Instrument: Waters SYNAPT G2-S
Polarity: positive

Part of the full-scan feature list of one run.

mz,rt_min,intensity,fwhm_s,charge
251.122,13.85,1.2e2,11,-
132.044,13.85,8.9e1,7,-
134.071,13.87,4.0e2,6,-
271.263,13.87,4.0e2,12,-
223.063,13.87,2.9e2,17,-
355.068,13.87,1.9e2,12,-
163.111,13.87,1.8e2,8,-
283.049,13.87,9.8e1,7,-
290.082,13.89,9.0e1,7,-
201.864,13.90,2.4e2,27,-
181.986,13.90,2.2e2,8,-
186.934,13.90,2.0e2,9,-
260.890,13.90,1.7e2,8,-
174.951,13.90,1.6e2,11,-
135.045,13.90,1.3e2,11,-
230.867,13.90,1.2e2,20,-
140.069,13.92,4.2e2,4,-
222.113,13.92,2.7e2,11,-
290.891,13.92,2.6e2,9,-
209.982,13.92,2.4e2,15,-
206.118,13.92,2.3e2,4,-
154.941,13.92,2.0e2,35,-
174.988,13.92,2.0e2,13,-
216.873,13.92,1.9e2,7,-
208.945,13.92,1.6e2,10,-
140.952,13.92,1.5e2,9,-
188.996,13.92,1.4e2,16,-
210.149,13.92,1.3e2,12,-
206.022,13.92,1.2e2,7,-
208.955,13.92,1.1e2,8,-
149.953,13.94,1.8e2,10,-
156.960,13.94,1.0e2,8,-
167.118,13.94,1.0e2,10,-
212.016,13.94,9.2e1,9,-
186.008,13.98,4.2e2,8,-
162.993,13.98,4.1e2,6,-
126.102,13.98,2.5e2,6,-
129.958,13.98,1.5e2,27,-
120.081,13.98,1.4e2,7,-
143.981,13.98,9.2e1,12,-
123.964,14.00,3.9e2,9,-
208.133,14.00,3.7e2,9,-
291.094,14.00,2.9e2,15,-
229.893,14.00,2.4e2,7,-
187.982,14.00,2.4e2,16,-
217.870,14.00,2.1e2,17,-
266.875,14.00,1.7e2,7,-
261.892,14.00,1.6e2,10,-
143.959,14.00,1.4e2,7,-
290.087,14.00,1.4e2,16,-
153.003,14.00,1.4e2,12,-
278.038,14.00,1.3e2,12,-
337.869,14.00,1.3e2,7,-
152.979,14.00,1.3e2,14,-
178.990,14.00,1.2e2,26,-
186.185,14.00,1.2e2,23,-
166.946,14.00,1.1e2,8,-
215.977,14.02,3.9e2,17,-
148.977,14.02,3.9e2,25,-
158.973,14.02,3.9e2,25,-
105.954,14.02,3.5e2,10,-
156.975,14.02,2.7e2,25,-
138.972,14.02,2.1e2,22,-
276.896,14.02,2.0e2,15,-
208.912,14.02,2.0e2,12,-
194.937,14.02,1.8e2,11,-
122.096,14.02,1.5e2,23,-
171.993,14.02,1.4e2,9,-
105.963,14.03,1.4e2,18,-
155.092,14.05,4.3e2,7,-
138.066,14.05,1.7e2,11,-
153.067,14.05,1.6e2,22,-
277.077,14.05,1.4e2,39,-
173.132,14.05,1.2e2,7,-
227.035,14.07,3.0e2,7,-
109.076,14.07,2.8e2,13,-
133.097,14.07,2.3e2,7,-
123.092,14.07,2.1e2,8,-
135.092,14.07,2.1e2,7,-
116.071,14.07,2.0e2,8,-
113.071,14.07,2.0e2,7,-
180.111,14.07,1.8e2,8,-
168.113,14.07,1.8e2,7,-
127.086,14.07,1.8e2,13,-
172.988,14.07,1.6e2,21,-
154.133,14.07,1.5e2,7,-
130.085,14.07,1.4e2,11,-
234.082,14.07,9.3e1,14,-
142.962,14.08,3.7e2,6,-
205.016,14.08,3.5e2,27,-
215.089,14.08,3.2e2,15,-
189.946,14.08,2.2e2,16,-
120.081,14.08,2.1e2,15,-
291.888,14.08,2.0e2,10,-
132.964,14.08,1.5e2,6,-
201.047,14.08,1.1e2,12,-
192.934,14.10,3.3e2,21,-
300.895,14.10,2.7e2,13,-
292.887,14.10,2.6e2,38,-
189.962,14.10,2.4e2,23,-
281.886,14.10,2.2e2,13,3
259.872,14.10,2.1e2,9,-
220.867,14.10,1.6e2,7,-
215.036,14.10,1.4e2,16,-
167.094,14.13,2.7e2,8,-
121.064,14.13,2.7e2,24,-
141.102,14.13,2.1e2,8,-
198.106,14.13,2.1e2,7,-
156.077,14.13,1.5e2,8,-
145.098,14.13,1.5e2,8,-
147.115,14.13,9.0e1,7,-
157.097,14.15,2.6e2,39,-
113.107,14.15,2.2e2,18,-
166.097,14.15,2.0e2,13,-
125.071,14.15,1.7e2,13,-
123.055,14.15,1.4e2,7,-
125.002,14.16,1.9e2,8,-
226.923,14.16,1.2e2,13,-
270.884,14.18,2.2e2,21,-
181.985,14.18,2.1e2,12,-
170.914,14.18,1.5e2,8,-
151.031,14.18,1.0e2,9,-
130.978,14.20,4.1e2,10,-
327.100,14.20,4.1e2,16,-
259.894,14.20,4.1e2,40,-
145.035,14.20,3.5e2,17,-
240.181,14.20,2.7e2,3,-
133.975,14.20,2.4e2,21,-
207.032,14.20,2.4e2,5,-
196.003,14.20,1.4e2,19,-
249.909,14.20,1.4e2,12,-
139.123,14.21,3.1e2,27,-
217.870,14.21,2.4e2,10,-
138.972,14.21,1.9e2,9,-
220.113,14.21,1.9e2,17,-
143.981,14.21,1.8e2,22,-
208.913,14.21,1.7e2,18,-
188.987,14.21,1.4e2,13,-
151.075,14.21,1.2e2,12,-
152.082,14.23,3.4e2,18,-
225.135,14.23,3.1e2,7,-
355.069,14.23,2.0e2,17,-
203.107,14.23,1.6e2,17,-
138.102,14.25,3.9e2,18,-
122.071,14.25,3.5e2,23,-
139.097,14.25,3.2e2,7,-
172.108,14.25,2.8e2,18,-
136.050,14.25,2.5e2,7,-
129.102,14.25,2.3e2,23,-
197.139,14.25,2.2e2,13,-
133.098,14.25,2.2e2,7,-
158.128,14.25,2.0e2,7,-
137.107,14.25,1.8e2,23,-
135.092,14.25,1.7e2,7,-
185.139,14.25,1.6e2,10,-
123.055,14.25,1.4e2,7,-
213.134,14.25,1.2e2,8,-
168.078,14.25,1.2e2,7,-
153.103,14.25,1.1e2,7,-
231.897,14.28,4.3e2,20,-
189.021,14.28,3.9e2,27,-
181.072,14.28,3.4e2,16,-
235.026,14.28,3.1e2,33,-
142.965,14.28,2.6e2,22,-
245.100,14.28,2.4e2,8,-
214.917,14.28,2.3e2,17,-
302.820,14.28,2.3e2,7,-
130.959,14.28,2.3e2,18,-
314.853,14.28,2.2e2,22,-
217.860,14.28,2.2e2,19,-
157.974,14.28,2.0e2,24,-
126.968,14.28,1.9e2,23,-
105.954,14.28,1.8e2,8,-
317.048,14.28,1.4e2,7,-
329.279,14.28,1.2e2,7,-
290.195,14.28,1.2e2,7,-
210.168,14.29,3.7e2,17,-
129.979,14.29,3.6e2,17,-
222.148,14.29,3.4e2,15,-
280.872,14.29,3.3e2,10,-
293.100,14.29,2.9e2,11,-
249.939,14.29,2.4e2,11,-
100.076,14.29,2.4e2,9,-
187.094,14.29,2.2e2,7,-
141.102,14.31,2.6e2,7,-
271.262,14.31,2.2e2,8,-
143.118,14.31,1.7e2,7,-
129.959,14.31,1.6e2,23,-
143.082,14.31,1.3e2,7,-
140.082,14.33,4.3e2,19,-
202.109,14.33,3.9e2,8,-
136.085,14.33,3.4e2,17,-
138.086,14.33,3.2e2,8,-
181.109,14.33,2.8e2,8,-
149.082,14.33,2.8e2,8,-
155.082,14.33,2.6e2,22,-
299.061,14.33,1.3e2,9,-
140.975,14.34,2.1e2,15,-
167.129,14.34,2.0e2,16,-
297.082,14.34,1.3e2,12,-
